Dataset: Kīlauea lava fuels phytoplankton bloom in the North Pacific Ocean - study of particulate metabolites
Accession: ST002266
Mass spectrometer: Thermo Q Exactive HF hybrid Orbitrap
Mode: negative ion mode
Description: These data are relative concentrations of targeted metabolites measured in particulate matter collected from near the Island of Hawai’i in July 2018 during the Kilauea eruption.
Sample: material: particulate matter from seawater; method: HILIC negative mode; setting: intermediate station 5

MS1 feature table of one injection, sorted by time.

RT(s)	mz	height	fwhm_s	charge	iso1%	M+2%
419	206.163	6.9e4	12	-	-	-
420	61.027	1.7e5	13	-	-	-
420	156.943	1.1e5	46	-	-	-
420	134.894	1.0e5	25	-	-	-
421	240.871	2.6e5	83	-	-	-
421	210.059	2.3e5	26	-	-	-
422	272.884	2.8e5	23	-	-	-
422	107.035	2.5e5	4	-	-	-
422	132.983	1.5e5	29	-	-	-
422	132.056	1.4e5	6	-	-	-
422	109.941	8.4e4	8	-	-	-
422	64.000	7.5e4	13	-	-	-
423	173.957	2.0e5	53	-	-	-
424	61.017	1.4e5	12	-	-	-
424	61.010	1.2e5	19	-	-	-
425	174.954	1.5e5	14	-	-	-
425	148.112	6.8e4	24	-	-	-
425	194.940	5.0e4	8	-	-	-
426	283.630	8.3e4	27	-	-	-
427	130.086	1.5e5	12	-	-	-
427	60.974	1.1e5	27	-	-	-
427	138.019	1.0e5	52	-	-	-
427	137.027	8.8e4	12	-	-	-
427	311.169	6.7e4	14	-	-	-
427	116.949	5.5e4	5	-	-	-
428	60.957	1.7e5	23	-	-	-
428	152.001	8.2e4	16	-	-	-
429	229.144	8.8e4	11	-	-	-
429	140.965	8.7e4	75	-	-	-
429	428.838	8.7e4	5	-	-	-
429	101.023	7.1e4	12	-	-	-
430	61.017	1.9e5	9	-	-	-
431	348.870	1.2e5	63	-	-	-
431	61.006	1.1e5	35	-	-	-
432	212.938	1.1e5	91	-	-	-
432	61.009	1.1e5	18	-	-	-
433	60.976	1.2e5	18	-	-	-
433	239.871	1.1e5	37	-	-	-
433	211.282	9.2e4	33	-	-	-
434	227.763	1.4e5	77	-	-	-
434	210.932	1.0e5	24	-	-	-
434	117.091	6.2e4	8	-	-	-
435	338.910	9.2e4	48	-	-	-
436	61.027	2.0e5	26	-	-	-
436	60.973	1.6e5	30	-	-	-
437	180.052	1.8e5	16	-	-	-
437	155.946	1.4e5	20	-	-	-
437	61.037	8.7e4	12	-	-	-
437	129.091	7.3e4	12	-	-	-
438	83.024	3.5e5	4	-	-	-
438	99.925	2.5e5	90	-	-	-
438	562.875	1.2e5	76	-	-	-
438	72.992	1.2e5	79	-	-	-
438	138.030	8.4e4	13	-	-	-
439	234.872	1.5e5	37	-	-	-
439	82.953	1.2e5	117	-	-	-
439	84.008	1.1e5	9	-	-	-
439	411.090	7.9e4	14	-	-	-
439	116.949	7.3e4	5	-	-	-
439	95.975	5.1e4	6	-	-	-
440	238.109	8.7e4	7	-	-	-
440	226.108	6.6e4	8	-	-	-
443	178.072	2.0e5	15	-	-	-
444	215.129	1.7e5	13	-	-	-
444	256.086	1.6e5	31	-	-	-
444	236.871	1.2e5	36	-	-	-
444	140.071	1.2e5	8	-	-	-
444	85.998	8.6e4	18	-	-	-
444	115.039	7.6e4	11	-	-	-
444	224.045	6.8e4	10	-	-	-
444	426.839	6.0e4	4	-	-	-
444	127.896	4.7e4	5	-	-	-
445	161.045	1.4e5	15	-	-	-
445	135.029	9.0e4	16	-	-	-
445	129.091	8.0e4	10	-	-	-
445	170.082	6.5e4	10	-	-	-
445	156.066	5.5e4	9	-	-	-
446	88.003	6.1e4	13	-	-	-
447	169.098	2.9e5	77	-	-	-
447	61.036	1.3e5	21	-	-	-
447	242.104	7.4e4	6	-	-	-
447	87.008	4.9e4	7	-	-	-
448	131.083	2.7e5	5	-	-	-
448	164.035	1.5e5	36	-	-	-
448	143.915	5.4e4	16	-	-	-
450	116.071	2.9e5	18	-	-	-
450	102.988	1.4e5	22	-	-	-
451	66.009	1.4e5	15	-	-	-
451	228.070	9.1e4	25	-	-	-
451	157.050	5.9e4	9	-	-	-
452	265.148	7.3e4	15	-	-	-
453	273.891	8.0e4	19	-	-	-
454	131.083	2.5e5	10	-	-	-
454	92.049	1.4e5	35	-	-	-
454	325.185	7.6e4	9	-	-	-
454	237.871	1.4e5	8	-	-	-
454	61.011	1.3e5	15	-	-	-
454	156.000	8.3e4	16	-	-	-
455	214.080	2.5e5	26	-	-	-
455	95.983	2.4e5	13	-	-	-
455	106.980	1.1e5	9	-	-	-
455	117.091	6.8e4	7	-	-	-
456	60.869	3.3e5	16	-	-	-
456	79.956	3.0e5	15	-	-	-
456	268.071	2.1e5	40	-	-	-
456	266.090	1.9e5	17	-	-	-
456	128.993	1.6e5	12	-	-	-
456	227.765	1.4e5	8	-	-	-
456	134.894	9.5e4	25	-	-	-
458	61.036	2.2e5	23	-	-	-
458	60.967	1.9e5	15	-	-	-
458	60.974	1.7e5	32	-	-	-
458	298.957	9.0e4	12	-	-	-
459	60.947	2.4e5	32	-	-	-
459	126.986	2.0e5	8	-	-	-
459	250.145	7.4e4	12	-	-	-
461	162.041	3.5e5	22	-	-	-
461	196.903	1.4e5	47	-	-	-
462	61.017	3.1e5	21	-	-	-
462	61.003	2.9e5	13	-	-	-
462	151.062	2.9e5	21	-	-	-
462	60.957	2.2e5	26	-	-	-
462	88.003	8.9e4	7	-	-	-
463	125.994	1.2e5	23	-	-	-
463	84.008	1.1e5	20	-	-	-
463	336.328	9.7e4	12	-	-	-
464	96.976	3.5e5	125	-	-	-
464	109.040	3.1e5	6	-	-	-
464	107.049	6.7e4	8	-	-	-
465	61.027	2.1e5	19	-	-	-
465	272.884	2.0e5	44	-	-	-
465	61.010	1.4e5	13	-	-	-
465	233.154	1.3e5	26	-	-	-
466	161.045	7.4e4	14	-	-	-
467	77.968	1.7e5	50	-	-	-
467	118.926	1.3e5	47	-	-	-
467	60.979	1.0e5	12	-	-	-
467	206.952	9.8e4	8	-	-	-
467	140.071	9.3e4	9	-	-	-
467	235.121	6.5e4	6	-	-	-
468	227.201	1.1e5	36	-	-	-
468	171.138	1.0e5	10	-	-	-
468	125.899	1.6e5	10	-	-	-
468	238.870	1.4e5	7	-	-	-
468	283.630	8.9e4	65	-	-	-
469	139.016	3.2e5	11	-	-	-
469	214.080	2.7e5	45	-	-	-
469	267.074	1.9e5	13	-	-	-
469	78.966	1.6e5	116	-	-	-
469	107.035	1.3e5	6	-	-	-
470	143.915	6.8e4	7	-	-	-
470	88.003	6.6e4	7	-	-	-
471	61.027	2.3e5	38	-	-	-
471	192.911	1.7e5	32	-	-	-
471	109.005	1.0e5	7	-	-	-
471	156.943	8.7e4	12	-	-	-
473	242.873	1.2e5	15	-	-	-
473	60.975	1.2e5	45	-	-	-
473	164.035	8.1e4	12	-	-	-
474	265.148	9.0e4	15	-	-	-
474	116.949	5.4e4	6	-	-	-
476	60.967	2.2e5	18	-	-	-
476	133.984	1.1e5	31	-	-	-
477	61.010	1.3e5	19	-	-	-
477	336.328	8.4e4	36	-	-	-
477	106.980	8.1e4	24	-	-	-
478	105.935	1.6e5	35	-	-	-
478	238.128	9.9e4	24	-	-	-
479	125.899	1.6e5	34	-	-	-
480	107.035	1.6e5	6	-	-	-
480	227.763	1.4e5	33	-	-	-
480	273.891	1.0e5	31	-	-	-
481	60.869	3.3e5	5	-	-	-
481	60.957	1.9e5	30	-	-	-
481	72.992	1.2e5	13	-	-	-
481	129.091	9.6e4	15	-	-	-
481	140.071	6.0e4	7	-	-	-
482	66.009	2.7e5	5	-	-	-
482	85.998	2.7e5	6	-	-	-
482	143.915	8.3e4	9	-	-	-
482	134.981	1.4e5	64	-	-	-
482	348.870	1.3e5	38	-	-	-
482	203.082	9.5e4	15	-	-	-
482	84.008	8.9e4	31	-	-	-
482	206.101	6.7e4	12	-	-	-
484	140.965	9.8e4	45	-	-	-
486	61.017	3.0e5	7	-	-	-
486	61.010	1.2e5	17	-	-	-
486	228.070	6.0e4	9	-	-	-
488	60.967	2.0e5	8	-	-	-
488	346.872	1.8e5	12	-	-	-
488	60.973	1.2e5	14	-	-	-
489	152.970	5.5e4	9	-	-	-
491	61.009	1.5e5	39	-	-	-
491	206.952	1.1e5	43	-	-	-
491	127.896	8.1e4	18	-	-	-
491	146.045	7.7e4	6	-	-	-
492	155.946	1.1e5	47	-	-	-
493	134.960	3.1e5	107	-	-	-
493	102.055	1.6e5	95	-	-	-
